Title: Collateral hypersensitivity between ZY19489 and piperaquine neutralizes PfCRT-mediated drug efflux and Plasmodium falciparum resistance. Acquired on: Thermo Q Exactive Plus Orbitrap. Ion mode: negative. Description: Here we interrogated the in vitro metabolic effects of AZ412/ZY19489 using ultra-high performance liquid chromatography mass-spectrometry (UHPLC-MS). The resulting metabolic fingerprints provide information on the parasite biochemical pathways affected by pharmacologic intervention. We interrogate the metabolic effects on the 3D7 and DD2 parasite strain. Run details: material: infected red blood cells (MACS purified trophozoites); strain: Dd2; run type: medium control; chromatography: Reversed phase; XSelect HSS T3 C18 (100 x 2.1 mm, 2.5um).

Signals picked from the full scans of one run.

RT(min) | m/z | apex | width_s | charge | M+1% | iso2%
7.41 | 270.139 | 1.7e5 | 5 | - | - | -
7.41 | 250.158 | 1.6e5 | 6 | - | - | -
7.41 | 218.107 | 7.6e4 | 3 | - | - | -
7.42 | 132.957 | 1.2e5 | 3 | - | - | -
7.42 | 132.935 | 1.1e5 | 6 | - | - | -
7.42 | 136.947 | 7.9e4 | 8 | - | - | -
7.43 | 105.019 | 6.1e5 | 9 | - | - | -
7.43 | 132.030 | 1.1e5 | 21 | - | - | -
7.43 | 284.155 | 9.9e4 | 5 | - | - | -
7.43 | 211.074 | 8.3e4 | 13 | - | - | -
7.43 | 133.014 | 7.6e4 | 9 | - | - | -
7.43 | 152.012 | 6.7e4 | 8 | - | - | -
7.44 | 134.047 | 1.5e5 | 27 | - | - | -
7.45 | 88.988 | 9.9e4 | 8 | - | - | -
7.47 | 282.184 | 1.2e5 | 29 | - | - | -
7.48 | 238.801 | 9.2e4 | 11 | - | - | -
7.48 | 235.800 | 8.9e4 | 11 | - | - | -
7.48 | 149.045 | 8.1e4 | 12 | - | - | -
7.48 | 238.796 | 7.0e4 | 12 | - | - | -
7.49 | 96.962 | 1.2e5 | 4 | - | - | -
7.50 | 171.041 | 1.1e5 | 8 | - | - | -
7.51 | 89.024 | 5.9e5 | 19 | - | - | -
7.51 | 157.087 | 4.4e5 | 32 | - | - | -
7.51 | 141.017 | 2.6e5 | 9 | - | - | -
7.51 | 234.799 | 1.5e5 | 7 | - | - | -
7.51 | 228.803 | 1.5e5 | 11 | - | - | -
7.51 | 232.801 | 1.4e5 | 12 | - | - | -
7.51 | 233.800 | 1.4e5 | 13 | - | - | -
7.51 | 218.090 | 9.7e4 | 17 | - | - | -
7.52 | 159.102 | 5.9e5 | 53 | - | - | -
7.52 | 155.071 | 5.3e5 | 25 | - | - | -
7.52 | 154.928 | 4.5e5 | 22 | - | - | -
7.52 | 156.103 | 3.7e5 | 22 | - | - | -
7.52 | 204.092 | 3.1e5 | 34 | - | - | -
7.52 | 216.928 | 2.8e5 | 18 | - | - | -
7.52 | 234.802 | 2.3e5 | 13 | - | - | -
7.52 | 236.799 | 2.2e5 | 12 | - | - | -
7.52 | 216.093 | 1.5e5 | 25 | - | - | -
7.52 | 231.803 | 1.5e5 | 13 | - | - | -
7.52 | 156.925 | 1.4e5 | 23 | - | - | -
